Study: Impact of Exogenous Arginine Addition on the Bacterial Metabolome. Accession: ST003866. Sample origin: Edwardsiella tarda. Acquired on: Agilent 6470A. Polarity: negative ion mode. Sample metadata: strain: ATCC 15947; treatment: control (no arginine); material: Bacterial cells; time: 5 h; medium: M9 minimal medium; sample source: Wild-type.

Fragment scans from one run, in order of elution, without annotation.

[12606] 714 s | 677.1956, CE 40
677.1940 = 1.00
78.9577 = 0.85
164.9259 = 0.54
174.9551 = 0.45
167.0105 = 0.44
425.2216 = 0.41
219.9765 = 0.38
146.9598 = 0.35
296.9691 = 0.22
152.9945 = 0.20
110.9839 = 0.19
115.9194 = 0.17
130.9426 = 0.14
118.9649 = 0.13
395.2130 = 0.12
295.2634 = 0.12
398.9311 = 0.11
171.0051 = 0.10
547.2316 = 0.10
415.1914 = 0.09
250.9631 = 0.08
397.2252 = 0.08
366.9069 = 0.07
160.9758 = 0.07
578.9773 = 0.06
136.9315 = 0.06
115.1577 = 0.06
254.8891 = 0.06
77.0415 = 0.05
106.0859 = 0.05

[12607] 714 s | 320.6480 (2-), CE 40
174.9553 = 1.00
146.9601 = 0.53
102.9476 = 0.11
146.9394 = 0.09
118.9651 = 0.08
276.8963 = 0.07
264.8962 = 0.04
191.9460 = 0.04

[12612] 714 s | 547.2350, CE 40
547.2355 = 1.00
78.9578 = 0.87
167.0105 = 0.57
415.1925 = 0.40
110.9840 = 0.29
164.9261 = 0.27
136.9310 = 0.19
295.2637 = 0.16
268.9745 = 0.15
250.9634 = 0.13
194.9370 = 0.09
501.2279 = 0.06
104.9732 = 0.05
459.1827 = 0.05
62.9628 = 0.05
222.9682 = 0.04

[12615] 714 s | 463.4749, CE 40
295.2643 = 1.00
296.2670 = 0.05

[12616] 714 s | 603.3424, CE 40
116.9273 = 1.00
152.9947 = 0.48
603.3432 = 0.43
295.2642 = 0.41
78.9578 = 0.39
174.9552 = 0.15
146.9602 = 0.10
267.2322 = 0.08
307.0692 = 0.08
330.8416 = 0.07
99.9243 = 0.06
96.9682 = 0.05
304.9130 = 0.04

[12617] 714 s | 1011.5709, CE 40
152.9947 = 1.00
78.9578 = 0.73
1011.5746 = 0.30
253.2171 = 0.27
267.2321 = 0.23
546.2836 = 0.16
560.3016 = 0.11
687.2614 = 0.09
408.9966 = 0.09
96.9684 = 0.08
302.9332 = 0.08
216.8981 = 0.05
496.8647 = 0.05
174.9556 = 0.05
564.8514 = 0.04

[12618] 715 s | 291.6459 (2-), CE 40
174.9551 = 1.00
152.9947 = 0.89
146.9601 = 0.79
253.2168 = 0.58
160.9752 = 0.38
132.9802 = 0.35
78.9578 = 0.31
186.9987 = 0.18
267.2345 = 0.16
276.9199 = 0.15
158.9778 = 0.13
118.9649 = 0.12
154.8973 = 0.12
130.9826 = 0.10
207.0052 = 0.10
161.9477 = 0.09
220.4219 = 0.08
115.9199 = 0.08
224.8172 = 0.08
116.9855 = 0.08
291.6472 = 0.07
144.9233 = 0.07
175.9586 = 0.07
254.2197 = 0.07
166.9913 = 0.07
164.9261 = 0.06
203.8761 = 0.06
150.0553 = 0.06
126.9025 = 0.06
176.9566 = 0.06
286.0859 = 0.06
106.0656 = 0.05
96.9686 = 0.05
422.7339 = 0.05
223.1655 = 0.05
399.8915 = 0.05

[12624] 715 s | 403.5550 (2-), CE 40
78.9578 = 1.00
267.2327 = 0.95
217.6360 = 0.46
134.0458 = 0.32
403.5565 = 0.15
152.9948 = 0.15
174.9551 = 0.11
158.9238 = 0.09
382.5510 = 0.09
130.9434 = 0.08
96.9682 = 0.07
268.2355 = 0.07
217.6104 = 0.07
146.9595 = 0.06
288.9351 = 0.06
303.4370 = 0.06
339.0787 = 0.06
728.1532 = 0.05
86.2659 = 0.05
336.5265 = 0.04
206.5279 = 0.04
742.0677 = 0.04
198.9291 = 0.04

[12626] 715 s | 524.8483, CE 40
296.2672 = 1.00
295.2639 = 0.37
152.9947 = 0.33
78.9578 = 0.23
174.9551 = 0.15
146.9601 = 0.08
217.8907 = 0.08
297.2708 = 0.06
304.9141 = 0.05
153.9983 = 0.05
320.8857 = 0.04

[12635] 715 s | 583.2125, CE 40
154.8971 = 1.00
174.9551 = 0.66
258.9452 = 0.62
537.2066 = 0.60
240.9340 = 0.59
78.9578 = 0.58
184.9082 = 0.33
146.9595 = 0.29
170.8921 = 0.21
242.9428 = 0.21
449.1575 = 0.18
304.9138 = 0.14
310.9305 = 0.13
415.1923 = 0.12
267.2342 = 0.11
152.9951 = 0.10
295.2637 = 0.08
164.9256 = 0.08
168.9131 = 0.07
477.2065 = 0.07
110.9831 = 0.07
162.1289 = 0.07
167.0101 = 0.06
321.9632 = 0.06
64.9162 = 0.06
156.9764 = 0.06
347.7763 = 0.06
336.9429 = 0.05

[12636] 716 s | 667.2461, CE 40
295.2640 = 1.00
217.9893 = 0.41
463.2811 = 0.34
218.0163 = 0.26
531.2689 = 0.24
164.9261 = 0.21
78.9579 = 0.19
174.9546 = 0.16
112.9844 = 0.15
136.9312 = 0.13
415.1934 = 0.13
154.8973 = 0.11
146.9600 = 0.08
167.0099 = 0.08
429.2215 = 0.06
110.9745 = 0.06
279.3149 = 0.06
152.9949 = 0.06
98.0060 = 0.05
79.0701 = 0.05

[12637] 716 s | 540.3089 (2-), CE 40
253.2169 = 1.00
540.3085 = 0.88
267.2329 = 0.53
152.9945 = 0.45
78.9577 = 0.44
220.6626 = 0.24
407.2199 = 0.15
174.9552 = 0.15
421.2361 = 0.10
253.2447 = 0.09
278.9161 = 0.06
816.6100 = 0.06
146.9597 = 0.06
286.0871 = 0.05
241.9972 = 0.05
164.9268 = 0.05
227.2027 = 0.05
200.8808 = 0.05
171.0051 = 0.05
81.3800 = 0.04
209.2044 = 0.04

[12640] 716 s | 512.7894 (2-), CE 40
267.2327 = 1.00
152.9947 = 0.57
78.9577 = 0.26
253.2174 = 0.22
512.7901 = 0.16
757.3395 = 0.13
268.2355 = 0.11
284.2673 = 0.11
174.9543 = 0.10
218.1421 = 0.08
407.2197 = 0.06
110.9747 = 0.05
178.9484 = 0.05
603.3459 = 0.05

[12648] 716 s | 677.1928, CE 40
677.1940 = 1.00
78.9578 = 0.86
167.0105 = 0.46
164.9262 = 0.42
425.2220 = 0.41
174.9552 = 0.39
146.9599 = 0.30
152.9946 = 0.25
219.2563 = 0.22
219.2286 = 0.19
296.9689 = 0.16
547.2377 = 0.14
136.9309 = 0.14
118.9652 = 0.13
110.9838 = 0.12
295.2639 = 0.12
194.9366 = 0.11
398.9280 = 0.10
366.9064 = 0.09
415.1915 = 0.08
115.9196 = 0.08
395.2112 = 0.08
250.9649 = 0.08
282.8840 = 0.06
575.1717 = 0.06
266.8897 = 0.06
171.0064 = 0.06
581.8914 = 0.05
155.8522 = 0.05
635.7231 = 0.05
123.0020 = 0.05

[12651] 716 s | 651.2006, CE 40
78.9577 = 1.00
174.9554 = 0.89
164.9256 = 0.74
154.8973 = 0.68
537.2084 = 0.51
415.1943 = 0.44
136.9314 = 0.40
152.9948 = 0.39
184.9077 = 0.34
286.9409 = 0.33
146.9599 = 0.31
167.0102 = 0.29
304.9133 = 0.26
240.9352 = 0.22
224.8227 = 0.21
258.9469 = 0.19
449.1535 = 0.19
110.9747 = 0.18
242.9426 = 0.18
388.9230 = 0.17
526.8785 = 0.16
58.9562 = 0.16
413.7463 = 0.15
224.8466 = 0.14
99.0543 = 0.14

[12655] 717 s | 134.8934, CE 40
134.8936 = 1.00
99.9245 = 0.05
117.9173 = 0.02

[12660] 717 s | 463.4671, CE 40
295.2642 = 1.00
296.2669 = 0.06

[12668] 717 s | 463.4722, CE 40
295.2643 = 1.00
296.2672 = 0.06

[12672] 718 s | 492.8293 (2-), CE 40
267.2326 = 1.00
164.9262 = 0.73
295.2634 = 0.54
294.8846 = 0.41
227.2011 = 0.41
424.8423 = 0.35
152.9948 = 0.29
78.9577 = 0.22
136.9314 = 0.21
174.9549 = 0.17
424.2498 = 0.11
146.9604 = 0.10
268.2365 = 0.10
288.9369 = 0.09
220.3261 = 0.08
267.2653 = 0.06
220.3010 = 0.05
110.9744 = 0.05
304.9145 = 0.05
296.2688 = 0.04
196.0382 = 0.04
148.9565 = 0.04

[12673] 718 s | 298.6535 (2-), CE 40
110.9744 = 1.00
152.9946 = 0.97
230.9043 = 0.97
267.2325 = 0.88
164.9262 = 0.62
168.9186 = 0.43
78.9577 = 0.41
136.9311 = 0.32
166.9233 = 0.20
140.9242 = 0.19
278.9866 = 0.17
94.9238 = 0.13
138.9280 = 0.13
268.2373 = 0.12
286.0843 = 0.11
202.9096 = 0.10
230.9288 = 0.10
220.3157 = 0.09
176.0706 = 0.09
224.8219 = 0.08
115.9195 = 0.08
79.9563 = 0.07
154.8866 = 0.07
61.9873 = 0.06
284.7972 = 0.06
173.5366 = 0.06
116.9275 = 0.06
538.5141 = 0.06
150.0549 = 0.05
106.0642 = 0.05
67.5641 = 0.05
220.2755 = 0.05
211.6592 = 0.05
75.0822 = 0.05
89.6446 = 0.05
51.1376 = 0.04

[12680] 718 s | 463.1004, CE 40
295.2642 = 1.00

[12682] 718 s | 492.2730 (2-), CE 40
267.2326 = 1.00
295.2643 = 0.67
164.9260 = 0.63
492.2766 = 0.54
227.2011 = 0.52
294.8864 = 0.36
152.9946 = 0.35
424.8448 = 0.25
78.9579 = 0.25
221.2245 = 0.20
136.9312 = 0.19
174.9549 = 0.19
424.2476 = 0.16
146.9600 = 0.10
110.9743 = 0.07
304.9121 = 0.07
847.8669 = 0.06
288.9349 = 0.05
629.7823 = 0.05
140.0109 = 0.05
126.9164 = 0.05
81.0770 = 0.05
229.7130 = 0.05
91.9330 = 0.05
166.6421 = 0.04
136.8133 = 0.04

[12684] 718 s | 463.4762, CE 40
295.2641 = 1.00
296.2671 = 0.06

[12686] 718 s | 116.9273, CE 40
116.9276 = 1.00
99.9245 = 0.19
100.9246 = 0.02

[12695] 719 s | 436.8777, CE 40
268.2361 = 1.00
267.2325 = 0.29
78.9578 = 0.13
164.9262 = 0.09
174.9548 = 0.08
110.9740 = 0.07
306.9127 = 0.07
167.0106 = 0.07
110.9836 = 0.06
269.2396 = 0.06
146.9597 = 0.05
269.2105 = 0.05
232.9131 = 0.04

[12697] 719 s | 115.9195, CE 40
115.9197 = 1.00
99.9246 = 0.44

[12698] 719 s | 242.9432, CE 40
174.9552 = 1.00
146.9601 = 0.76
118.9650 = 0.18
112.9702 = 0.06

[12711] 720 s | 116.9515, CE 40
99.9245 = 1.00
100.9247 = 0.15

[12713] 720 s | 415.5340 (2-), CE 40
78.9578 = 1.00
278.9135 = 0.51
154.8971 = 0.29
148.9562 = 0.27
221.2501 = 0.20
284.8553 = 0.17
174.9547 = 0.13
347.8284 = 0.11
146.9600 = 0.08
126.9019 = 0.08
752.1199 = 0.07
164.9261 = 0.07
250.9189 = 0.07
120.9610 = 0.06
134.0458 = 0.06
346.9041 = 0.06
110.9743 = 0.05
115.9195 = 0.05
149.1920 = 0.05
222.9238 = 0.05
344.0855 = 0.05
795.9216 = 0.05
70.9229 = 0.04
